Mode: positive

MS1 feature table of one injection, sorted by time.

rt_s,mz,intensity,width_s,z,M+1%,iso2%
190,515.605,4.6e3,2,3,61,-
190,515.772,4.5e3,1,-,-,-
190,630.316,4.3e3,3,-,-,-
190,796.375,4.1e3,2,2,53,-
190,524.931,4.0e3,3,3,51,-
190,804.433,3.9e3,3,-,-,-
190,439.699,3.9e3,2,-,-,-
190,796.625,3.8e3,2,-,-,-
190,626.720,3.5e3,2,-,-,-
190,368.215,3.3e3,2,-,-,-
190,792.385,3.2e3,2,2,56,-
190,637.303,3.1e3,2,-,-,-
190,782.647,3.1e3,2,1,69,-
190,589.080,3.0e3,2,-,-,-
190,528.490,1.3e4,2,-,-,-
190,528.692,1.2e4,2,-,-,-
190,660.360,1.1e4,2,-,-,-
190,660.110,6.7e3,2,2,116,-
190,528.892,6.4e3,2,-,-,-
190,520.770,5.1e3,3,2,55,-
190,440.577,4.3e3,2,3,41,-
190,660.861,4.2e3,2,-,-,-
190,840.446,4.0e3,2,-,-,-
190,551.995,3.3e3,2,3,109,-
190,588.707,3.2e3,4,-,-,-
190,440.408,3.0e3,2,3,104,-
190,694.024,3.0e3,3,-,-,-
190,209.114,2.9e3,3,-,-,-
190,383.167,1.1e4,2,1,18,-
190,528.288,8.6e3,2,-,-,-
190,665.344,6.0e3,3,-,-,-
190,665.143,5.6e3,2,-,-,-
190,521.019,4.4e3,3,-,-,-
190,394.196,4.2e3,3,-,-,-
190,484.259,4.0e3,3,-,-,-
190,665.542,3.6e3,3,-,-,-
190,552.792,3.1e3,2,-,-,-
190,831.177,3.1e3,2,2,67,-
190,664.942,3.0e3,2,-,-,-
191,182.435,2.3e4,2,-,-,-
191,564.634,1.7e4,2,-,-,-
191,564.465,1.6e4,2,3,80,-
191,677.356,1.2e4,3,-,-,-
191,677.157,1.1e4,2,-,-,-
191,204.105,9.6e3,2,-,-,-
191,564.300,9.3e3,2,1,22,-
191,677.559,7.8e3,2,-,-,-
191,564.967,6.4e3,3,-,-,-
191,676.957,6.3e3,2,1,35,-
191,677.759,5.3e3,3,-,-,-
191,484.118,5.2e3,2,-,-,-
191,483.973,5.2e3,2,-,-,-
191,846.191,4.7e3,2,2,68,-
191,845.945,3.0e3,2,2,161,-
191,257.975,8.1e3,5,-,-,-
191,569.300,3.7e3,2,-,-,-
191,474.586,3.2e3,2,-,-,-
191,481.265,8.3e3,3,-,-,-
191,481.465,5.6e3,3,-,-,-
191,481.665,3.2e3,2,-,-,-
191,601.829,3.0e3,2,-,-,-
192,601.328,9.0e3,3,-,-,-
192,600.321,6.4e3,2,3,94,-
192,601.078,6.0e3,2,2,91,-
192,481.064,5.9e3,3,-,-,-
192,714.373,4.3e3,2,2,58,-
192,874.855,3.7e3,3,-,-,-
192,875.058,3.3e3,3,-,-,-
192,874.656,2.9e3,3,-,-,-
192,729.215,6.5e3,3,-,-,-
192,729.047,4.9e3,3,3,121,-
192,729.549,3.5e3,3,-,-,-
192,719.709,3.5e3,3,-,-,-
192,188.069,3.3e3,4,-,-,-
192,599.318,5.1e3,2,-,-,-
192,599.517,4.5e3,2,-,-,-
192,581.825,4.2e3,2,-,-,-
192,236.999,3.3e3,6,-,-,-
192,599.115,3.2e3,2,-,-,-
192,499.599,3.2e3,2,-,-,-
192,396.202,3.1e3,3,-,-,-
193,534.788,1.5e4,2,-,-,-
193,712.381,6.6e3,2,3,120,-
193,535.290,4.7e3,2,-,-,-
193,687.760,4.1e3,2,-,-,-
193,494.247,3.9e3,2,-,-,-
193,687.961,3.7e3,2,-,-,-
193,543.288,3.6e3,3,3,79,-
193,681.346,2.0e4,2,3,101,-
193,534.537,1.2e4,3,2,77,-
193,682.605,8.3e3,2,2,101,-
193,573.302,3.1e3,2,-,-,-
193,472.344,2.9e3,2,-,-,-
193,682.854,1.0e4,3,2,56,-
193,430.243,8.6e3,2,-,-,-
193,271.114,7.2e3,3,-,-,-
193,546.485,6.6e3,3,-,-,-
193,676.862,6.1e3,2,1,28,-
193,738.415,6.0e3,2,2,52,-
193,491.242,5.4e3,3,-,-,-
